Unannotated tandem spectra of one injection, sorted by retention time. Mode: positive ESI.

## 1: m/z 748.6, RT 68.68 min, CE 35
mz <- c(267.0, 271.2, 296.2, 311.5, 348.5, 379.6, 403.4, 423.1, 446.1, 482.0, 519.8, 534.7, 562.6, 563.4, 583.3, 586.5, 592.4, 602.2, 649.9, 669.4, 672.5, 675.9, 677.0, 694.0, 701.9, 705.3, 711.9, 721.5, 723.8, 724.6, 725.3, 728.7, 730.5, 741.0)
intensity <- c(10, 7, 9, 6, 23, 8, 44, 7, 31, 5, 10, 21, 15, 94, 16, 52, 10, 19, 44, 11, 12, 7, 10, 28, 30, 7, 26, 27, 10, 26, 64, 22, 100, 25)

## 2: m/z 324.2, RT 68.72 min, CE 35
mz <- c(268.2)
intensity <- c(100)

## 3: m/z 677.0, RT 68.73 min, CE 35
mz <- c(209.3, 215.5, 223.0, 271.1, 325.1, 339.1, 355.5, 378.9, 394.4, 427.4, 455.5, 473.3, 478.1, 479.5, 486.3, 505.5, 506.2, 522.1, 527.3, 541.0, 545.2, 548.4, 562.0, 597.3, 605.1, 617.6, 623.6, 630.2, 634.6, 640.9, 648.4, 649.4, 658.4, 659.4, 660.3, 662.1)
intensity <- c(10, 61, 8, 18, 8, 24, 26, 34, 18, 15, 27, 8, 25, 28, 15, 11, 43, 11, 21, 32, 16, 24, 10, 15, 43, 33, 20, 62, 12, 41, 58, 97, 80, 100, 9, 83)

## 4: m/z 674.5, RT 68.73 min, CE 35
mz <- c(268.2, 270.9, 294.2, 298.4, 325.1, 327.5, 397.4, 406.5, 417.1, 419.1, 484.6, 492.9, 499.0, 510.0, 512.4, 516.7, 545.2, 570.4, 583.4, 607.1, 609.8, 614.3, 615.4, 616.2, 619.1, 629.5, 632.3, 642.4, 655.6, 656.3, 657.7)
intensity <- c(6, 11, 6, 9, 13, 19, 15, 15, 41, 11, 19, 26, 55, 30, 24, 15, 34, 11, 27, 69, 28, 10, 12, 19, 11, 24, 21, 16, 25, 100, 14)

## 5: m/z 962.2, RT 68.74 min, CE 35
mz <- c(461.6, 675.3, 693.7, 734.4, 817.6, 916.8, 920.2, 925.9, 936.6, 944.0)
intensity <- c(29, 33, 83, 35, 15, 26, 52, 36, 28, 100)

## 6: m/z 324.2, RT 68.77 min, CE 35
mz <- c(268.2)
intensity <- c(100)

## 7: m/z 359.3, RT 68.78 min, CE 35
mz <- c(251.2, 254.9, 323.2, 341.2, 350.2)
intensity <- c(6, 8, 14, 100, 5)

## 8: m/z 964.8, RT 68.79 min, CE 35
mz <- c(459.1, 622.5, 794.1, 872.3, 927.6, 946.2, 947.9)
intensity <- c(55, 14, 40, 37, 51, 15, 100)

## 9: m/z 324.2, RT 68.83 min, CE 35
mz <- c(268.1)
intensity <- c(100)

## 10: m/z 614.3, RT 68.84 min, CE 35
mz <- c(192.9, 195.0, 213.4, 220.7, 248.9, 253.2, 311.2, 325.1, 402.3, 409.0, 426.2, 432.3, 441.4, 449.0, 451.9, 456.1, 474.3, 483.3, 516.3, 519.2, 531.8, 537.2, 554.7, 555.5, 568.0, 568.7, 572.0, 577.8, 582.9, 584.5, 591.9, 595.4, 596.1, 597.1, 603.8, 604.6)
intensity <- c(6, 7, 6, 8, 7, 36, 18, 29, 16, 25, 11, 20, 6, 17, 12, 11, 7, 6, 8, 15, 15, 26, 13, 23, 100, 15, 42, 28, 22, 10, 49, 15, 69, 67, 14, 7)

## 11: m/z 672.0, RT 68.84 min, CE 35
mz <- c(225.1, 295.3, 325.5, 345.2, 365.3, 369.1, 373.1, 375.1, 378.0, 396.8, 409.3, 419.3, 425.2, 455.5, 456.8, 464.9, 488.6, 498.3, 509.5, 511.2, 529.7, 537.5, 539.1, 541.3, 553.5, 561.3, 567.6, 597.1, 607.8, 611.3, 640.5, 644.5, 653.5, 654.7, 656.3, 665.6)
intensity <- c(7, 15, 11, 6, 8, 5, 22, 10, 10, 13, 10, 8, 18, 9, 9, 7, 26, 6, 8, 19, 12, 14, 21, 14, 10, 13, 44, 5, 19, 7, 9, 5, 100, 41, 22, 15)

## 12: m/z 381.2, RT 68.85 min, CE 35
mz <- c(307.2, 321.2, 323.1, 340.0, 363.3, 364.2, 372.1)
intensity <- c(5, 8, 6, 4, 100, 7, 4)

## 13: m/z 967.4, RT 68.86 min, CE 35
mz <- c(563.5, 608.8, 707.2, 777.8, 842.0, 949.2)
intensity <- c(53, 19, 22, 23, 13, 100)

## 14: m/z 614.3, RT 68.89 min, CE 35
mz <- c(198.0, 219.2, 223.2, 249.1, 253.5, 256.2, 293.3, 306.1, 366.2, 378.3, 405.2, 439.4, 441.1, 459.3, 466.6, 475.4, 482.4, 486.7, 490.7, 502.3, 515.4, 529.5, 533.3, 536.0, 537.0, 556.4, 559.2, 565.4, 567.5, 568.6, 569.5, 573.0, 577.9, 596.1, 598.9, 604.9)
intensity <- c(20, 11, 26, 24, 12, 19, 11, 19, 14, 58, 22, 16, 14, 18, 41, 37, 18, 13, 15, 10, 14, 8, 53, 85, 10, 16, 15, 14, 51, 10, 29, 11, 13, 100, 13, 40)

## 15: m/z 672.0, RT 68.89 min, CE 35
mz <- c(195.0, 211.2, 269.2, 293.2, 297.4, 348.3, 349.4, 365.3, 383.4, 399.1, 427.2, 451.6, 467.3, 483.6, 511.6, 513.1, 519.2, 519.9, 525.4, 526.4, 545.1, 553.3, 567.3, 579.0, 583.1, 584.6, 590.3, 605.1, 608.2, 611.0, 614.9, 627.6, 635.5, 637.2, 653.0, 654.1)
intensity <- c(23, 10, 43, 19, 21, 8, 14, 8, 12, 12, 21, 13, 11, 9, 16, 14, 17, 14, 17, 22, 29, 14, 27, 10, 17, 18, 24, 15, 11, 17, 27, 17, 40, 20, 100, 50)

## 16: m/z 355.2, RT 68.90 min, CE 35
mz <- c(281.1, 313.8, 319.2, 337.2)
intensity <- c(4, 23, 6, 100)

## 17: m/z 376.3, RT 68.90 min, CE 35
mz <- c(123.0, 126.8, 140.9, 153.0, 177.1, 185.0, 187.0, 194.1, 206.9, 223.0, 244.0, 266.1, 271.3, 275.2, 277.2, 284.2, 287.3, 288.1, 289.4, 290.8, 298.4, 299.4, 308.3, 313.1, 315.3, 325.9, 327.3, 330.6, 334.4, 340.1, 341.3, 345.1, 346.4, 356.2, 358.1, 359.1)
intensity <- c(8, 7, 11, 12, 8, 7, 12, 8, 11, 15, 7, 7, 14, 10, 13, 9, 14, 7, 7, 8, 10, 12, 8, 28, 10, 12, 36, 8, 10, 35, 91, 12, 8, 8, 96, 100)

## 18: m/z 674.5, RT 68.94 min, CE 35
mz <- c(266.0, 282.4, 290.4, 322.9, 326.5, 384.1, 402.8, 426.2, 442.2, 456.6, 464.5, 467.2, 494.3, 523.2, 530.0, 551.1, 561.4, 578.9, 584.4, 588.5, 600.6, 602.7, 608.1, 614.5, 616.7, 626.6, 629.2, 635.4, 638.2, 638.9, 639.7, 644.3, 656.2, 657.2, 665.3, 674.3)
intensity <- c(20, 25, 31, 13, 13, 42, 15, 24, 9, 24, 28, 9, 19, 69, 16, 67, 20, 27, 90, 48, 16, 13, 7, 18, 32, 100, 47, 15, 60, 43, 27, 9, 66, 62, 63, 15)

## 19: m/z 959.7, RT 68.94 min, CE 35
mz <- c(469.3, 575.5, 723.7, 789.2, 869.0, 870.5, 942.1, 959.5)
intensity <- c(50, 59, 31, 100, 63, 14, 99, 37)

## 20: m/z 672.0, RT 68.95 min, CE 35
mz <- c(208.0, 215.1, 235.5, 238.1, 295.0, 307.4, 333.2, 351.3, 359.4, 365.2, 381.5, 407.5, 419.2, 427.1, 429.4, 455.4, 467.5, 479.0, 483.2, 485.4, 513.4, 540.6, 551.4, 553.3, 599.2, 625.6, 626.7, 628.5, 634.0, 636.1, 636.8, 652.2, 652.9, 653.6)
intensity <- c(9, 9, 6, 4, 6, 16, 12, 6, 5, 4, 6, 12, 10, 6, 6, 11, 8, 6, 12, 17, 16, 26, 8, 30, 30, 20, 12, 9, 5, 13, 6, 35, 12, 100)

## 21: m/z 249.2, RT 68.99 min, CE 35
mz <- c(114.9, 117.0, 173.0, 174.9, 203.0, 221.2, 231.1)
intensity <- c(35, 12, 100, 6, 6, 5, 16)

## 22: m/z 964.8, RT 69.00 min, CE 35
mz <- c(457.0, 713.6, 892.3, 947.1)
intensity <- c(50, 57, 58, 100)

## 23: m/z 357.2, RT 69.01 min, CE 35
mz <- c(245.3, 315.5, 321.2, 339.2)
intensity <- c(5, 4, 5, 100)

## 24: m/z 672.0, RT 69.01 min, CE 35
mz <- c(193.3, 195.1, 223.0, 239.0, 271.8, 283.1, 327.4, 351.2, 353.0, 355.2, 357.5, 359.2, 365.2, 367.3, 374.8, 383.2, 395.1, 401.4, 403.1, 416.6, 438.9, 456.2, 466.5, 478.2, 497.0, 513.3, 537.6, 550.3, 568.2, 586.1, 611.7, 636.5, 642.8, 653.6, 654.2, 671.9)
intensity <- c(25, 23, 15, 28, 11, 10, 21, 13, 26, 17, 26, 19, 11, 28, 11, 20, 29, 10, 13, 30, 13, 11, 40, 10, 23, 33, 21, 65, 12, 21, 40, 44, 34, 69, 100, 13)

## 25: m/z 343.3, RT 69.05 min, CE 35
mz <- c(325.2)
intensity <- c(100)

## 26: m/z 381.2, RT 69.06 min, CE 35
mz <- c(307.1, 323.3, 335.3, 362.7, 363.3, 364.4)
intensity <- c(4, 6, 5, 11, 100, 5)

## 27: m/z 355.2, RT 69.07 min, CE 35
mz <- c(313.8, 337.2)
intensity <- c(37, 100)

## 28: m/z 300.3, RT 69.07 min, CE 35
mz <- c(282.3)
intensity <- c(100)

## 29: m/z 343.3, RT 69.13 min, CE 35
mz <- c(325.2)
intensity <- c(100)

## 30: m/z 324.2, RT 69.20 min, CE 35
mz <- c(212.1, 268.1)
intensity <- c(4, 100)

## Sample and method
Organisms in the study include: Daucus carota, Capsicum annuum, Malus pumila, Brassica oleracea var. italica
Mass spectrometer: LTQ-FT (Thermo Fisher Scientific)
This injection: organism: Fragaria x ananassa; tissue: fruit; isolate: KDRI2022_SE62_KP015
Dataset: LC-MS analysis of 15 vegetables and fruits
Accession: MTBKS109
